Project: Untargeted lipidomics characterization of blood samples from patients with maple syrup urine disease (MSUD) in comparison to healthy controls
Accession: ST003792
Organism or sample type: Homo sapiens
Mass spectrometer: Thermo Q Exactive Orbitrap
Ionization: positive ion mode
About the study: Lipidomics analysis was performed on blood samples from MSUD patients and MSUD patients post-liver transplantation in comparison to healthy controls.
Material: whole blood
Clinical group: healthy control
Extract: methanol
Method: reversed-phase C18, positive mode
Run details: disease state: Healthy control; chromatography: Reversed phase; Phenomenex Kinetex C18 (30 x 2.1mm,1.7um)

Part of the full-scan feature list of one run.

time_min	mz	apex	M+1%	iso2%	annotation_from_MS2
3.32	703.5415	3.4e5	-	-
3.35	663.5710	6.6e6	49	-
3.35	750.6755	2.0e6	-	-
3.35	680.5978	3.7e5	-	-
3.35	864.7647	3.5e5	67	-
3.35	752.6874	3.3e5	37	-
3.37	678.6764	5.7e6	49	-
3.37	660.6656	1.3e6	-	-	Cer 44:1;O2, C44H87NO3 [M+H-H2O]+
3.37	890.7803	1.3e6	62	-
3.37	920.3115	6.3e5	-	-
3.37	921.3124	6.1e5	-	-
3.37	916.7960	5.5e5	62	-
3.39	888.7650	6.1e5	61	-
3.41	918.8106	4.3e5	60	26
3.43	790.6922	2.0e6	-	-	TG 46:3, C49H88O6 [M+NH4]+
3.46	817.7102	1.1e6	-	-
3.48	792.7074	8.8e6	54	-
3.48	766.6919	8.8e6	52	-
3.48	868.7386	2.2e6	63	-
3.48	741.6797	2.0e6	-	-
3.48	842.7228	1.9e6	65	-
3.48	804.7084	3.7e5	57	-
3.50	818.7229	1.3e7	57	-
3.50	844.7385	1.2e7	60	-
3.50	894.7541	2.6e6	-	-
3.50	780.7072	1.3e6	48	-
3.50	754.6915	9.3e5	-	-
3.50	856.7402	4.7e5	-	-
3.52	870.7540	1.7e7	60	-
3.52	768.7061	6.5e6	51	14
3.52	920.7695	2.7e6	-	-
3.52	832.7388	1.7e6	56	-
3.52	806.7227	1.2e6	60	-
3.52	911.7843	3.8e5	-	-
3.54	846.7541	5.5e7	60	-	TG 50:3, C53H96O6 [M+NH4]+
3.54	820.7382	4.1e7	55	-
3.54	794.7227	1.7e7	55	30
3.54	896.7694	1.2e7	64	-
3.54	858.7543	2.1e6	59	-
3.54	782.7227	1.8e6	51	-	TG 45:0, C48H92O6 [M+NH4]+
3.54	153.1388	1.6e6	-	-	C9H17N2+
3.54	884.7697	9.9e5	-	-
3.54	851.7073	5.9e5	-	-
3.54	420.3193	3.7e5	-	-
3.56	872.7694	7.9e7	62	-
3.56	898.7844	3.6e7	62	-	TG 54:5, C57H100O6 [M+NH4]+
3.56	922.7846	6.0e6	62	-
3.56	861.7720	4.4e6	-	-
3.56	835.7567	3.4e6	-	-
3.56	809.7412	1.5e6	-	-
3.56	887.7855	1.5e6	-	-
3.56	948.7997	1.3e6	66	-
3.56	913.7972	1.3e6	-	-
3.56	942.8458	1.2e6	-	-
3.56	492.4049	9.7e5	-	-
3.56	956.8627	8.9e5	-	-
3.56	939.8117	5.7e5	-	-
3.56	506.4209	3.4e5	-	-
3.58	875.7882	9.8e7	-	-
3.58	849.7729	5.2e7	-	-
3.58	822.7530	3.9e7	57	-	TG 48:1, C51H96O6 [M+NH4]+
3.58	924.7993	8.3e6	63	-
3.58	944.8631	2.7e6	65	-
3.58	958.8784	1.8e6	-	-
3.58	915.8118	1.8e6	-	-
3.58	918.8473	1.7e6	65	-
3.58	895.7134	1.2e6	-	-
3.58	950.8152	1.1e6	-	-
3.58	575.5032	9.4e5	47	-
3.58	933.8662	9.4e5	-	-
3.58	879.7379	8.3e5	-	-
3.58	601.5188	7.5e5	43	-
3.58	549.4878	6.9e5	40	-
3.58	523.4723	4.0e5	-	-
3.60	900.7997	4.6e7	62	-
3.60	691.6212	6.9e6	-	-
3.60	863.7878	5.0e6	80	-
3.60	837.7727	3.1e6	30	12
3.60	889.8016	2.8e6	-	-
3.60	225.2091	1.6e6	8	34
3.60	810.7537	1.5e6	52	-
3.60	825.7693	1.3e6	28	-
3.60	501.4083	1.1e6	29	-
3.60	239.2247	1.0e6	13	34
3.60	211.1935	7.6e5	9	36
3.60	970.8776	6.1e5	-	-
3.60	941.8256	5.2e5	-	-
3.60	984.8914	4.2e5	-	-
3.60	147.1168	3.7e5	-	-
3.60	482.4052	3.3e5	28	-	C25H56NO7+
3.60	252.2281	3.2e5	-	-
3.62	877.8035	9.3e7	-	-
3.62	850.7836	6.0e7	59	17
3.62	902.8152	4.9e7	-	-	TG 54:3, C57H104O6 [M+NH4]+
3.62	369.3514	3.5e7	31	4	C27H45+
3.62	946.8776	2.6e6	70	-
3.62	577.5187	2.2e6	45	-
3.62	960.8925	1.8e6	74	-
3.62	1318.2172	1.4e6	-	-
3.62	603.5345	1.3e6	43	-
